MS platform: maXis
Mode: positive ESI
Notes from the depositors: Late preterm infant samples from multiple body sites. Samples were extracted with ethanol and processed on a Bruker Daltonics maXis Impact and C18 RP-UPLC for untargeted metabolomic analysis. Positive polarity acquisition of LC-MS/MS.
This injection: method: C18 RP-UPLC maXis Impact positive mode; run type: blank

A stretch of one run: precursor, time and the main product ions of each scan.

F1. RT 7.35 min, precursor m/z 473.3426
+ (≤ 15 %): 133.0861
+++ (> 50 %): 473.3459

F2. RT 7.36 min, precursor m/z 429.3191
+ (≤ 15 %): 149.0629, 215.0279, 233.0746, 406.2598, 407.0640
+++ (> 50 %): 429.3206

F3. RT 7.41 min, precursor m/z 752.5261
+ (≤ 15 %): 337.1013
+++ (> 50 %): 752.5223

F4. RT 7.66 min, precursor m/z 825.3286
+ (≤ 15 %): 338.1088, 513.2150
++ (15–50 %): 337.1068, 512.2140
+++ (> 50 %): 511.2108

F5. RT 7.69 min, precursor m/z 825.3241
+ (≤ 15 %): 338.1111, 513.2147
++ (15–50 %): 337.1070, 512.2130
+++ (> 50 %): 511.2116

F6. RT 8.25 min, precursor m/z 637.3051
+ (≤ 15 %): 147.1179, 239.0493, 295.1105, 338.0279, 394.0882, 449.1507, 469.1203, 470.1133, 526.1859, 527.1909, 583.2504
++ (15–50 %): 337.0264, 393.0889, 525.1816, 582.2469, 637.3087
+++ (> 50 %): 581.2453

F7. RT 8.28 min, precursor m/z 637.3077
+ (≤ 15 %): 147.1172, 239.0483, 295.1099, 338.0292, 394.0912, 469.1194, 526.1844, 583.2515
++ (15–50 %): 337.0254, 393.0881, 525.1825, 582.2479, 637.3085
+++ (> 50 %): 581.2451

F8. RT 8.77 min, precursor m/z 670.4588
+ (≤ 15 %): 337.1030, 667.4066, 668.4005
+++ (> 50 %): 670.4564

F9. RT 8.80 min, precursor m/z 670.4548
+ (≤ 15 %): 337.1049, 667.4083, 668.3966
+++ (> 50 %): 670.4576

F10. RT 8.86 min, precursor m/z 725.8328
+ (≤ 15 %): 467.3103
+++ (> 50 %): 725.8336

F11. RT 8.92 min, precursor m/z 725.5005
+ (≤ 15 %): 117.0903, 337.1035, 365.1398
+++ (> 50 %): 725.4958

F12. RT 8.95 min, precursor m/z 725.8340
+ (≤ 15 %): 157.0987, 337.1037, 389.2588, 409.2694, 496.8387
+++ (> 50 %): 725.8311

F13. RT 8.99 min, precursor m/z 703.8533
+ (≤ 15 %): 108.0890, 117.0912, 157.1239, 175.1346, 337.1078, 699.9781, 700.9845, 701.5202
++ (15–50 %): 366.1424, 700.4765
+++ (> 50 %): 365.1378

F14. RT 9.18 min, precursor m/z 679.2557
+ (≤ 15 %): 338.1086, 365.0638, 381.3882, 645.6337, 646.6293
++ (15–50 %): 337.1060, 366.1420
+++ (> 50 %): 365.1378

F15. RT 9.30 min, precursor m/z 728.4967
+ (≤ 15 %): 115.0742, 337.1024, 365.1379, 726.8374
++ (15–50 %): 726.5018, 728.5012
+++ (> 50 %): 725.4963, 725.8325, 726.1628

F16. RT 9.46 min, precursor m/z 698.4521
+ (≤ 15 %): 117.0890, 337.0993, 384.3334, 675.9546
+++ (> 50 %): 698.4522

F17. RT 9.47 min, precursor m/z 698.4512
+ (≤ 15 %): 337.1061, 384.3271, 401.3564, 675.4509, 675.9552
+++ (> 50 %): 698.4506

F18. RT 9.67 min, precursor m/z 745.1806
+ (≤ 15 %): 337.1105, 496.3249, 505.3231
+++ (> 50 %): 745.1783

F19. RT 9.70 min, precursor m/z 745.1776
+ (≤ 15 %): 438.2847, 467.8245, 679.4686
+++ (> 50 %): 745.1767

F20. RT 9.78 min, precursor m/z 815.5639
+ (≤ 15 %): 337.1051, 438.2914
+++ (> 50 %): 815.5611

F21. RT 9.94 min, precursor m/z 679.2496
+ (≤ 15 %): 338.1088, 367.1465, 677.4107
++ (15–50 %): 337.1051, 366.1365
+++ (> 50 %): 365.1375

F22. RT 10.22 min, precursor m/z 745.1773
+ (≤ 15 %): 108.0844, 115.0758, 117.0904, 174.0757, 175.1327, 337.1080, 409.2709, 438.2869, 447.2928, 525.3503, 664.0350, 737.4894
+++ (> 50 %): 745.1814

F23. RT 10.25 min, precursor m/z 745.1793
+ (≤ 15 %): 99.0816, 117.0914, 175.1335, 380.2457, 525.3549, 679.4694
+++ (> 50 %): 745.1782

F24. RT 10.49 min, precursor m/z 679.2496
+ (≤ 15 %): 270.8716, 288.8804, 290.8737, 338.1101, 339.1107, 677.4144
++ (15–50 %): 337.1048, 366.1392
+++ (> 50 %): 365.1369

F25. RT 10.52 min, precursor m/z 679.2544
+ (≤ 15 %): 288.8819, 290.8804, 338.1061, 677.4178
++ (15–50 %): 337.1063, 366.1406
+++ (> 50 %): 365.1393

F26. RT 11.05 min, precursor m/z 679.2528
+ (≤ 15 %): 288.8823, 290.8781, 338.1102, 367.1382, 677.4034
++ (15–50 %): 337.1056, 366.1412
+++ (> 50 %): 365.1362

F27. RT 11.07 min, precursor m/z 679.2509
+ (≤ 15 %): 270.8704, 288.8797, 290.8801, 338.1067, 339.1141, 677.4098
++ (15–50 %): 337.1079, 366.1423
+++ (> 50 %): 365.1378

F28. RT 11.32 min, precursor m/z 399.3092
+ (≤ 15 %): 115.9655
+++ (> 50 %): 399.3091

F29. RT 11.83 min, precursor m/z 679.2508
+ (≤ 15 %): 338.1089, 367.1457, 677.4046
++ (15–50 %): 366.1404
+++ (> 50 %): 337.1045, 365.1350
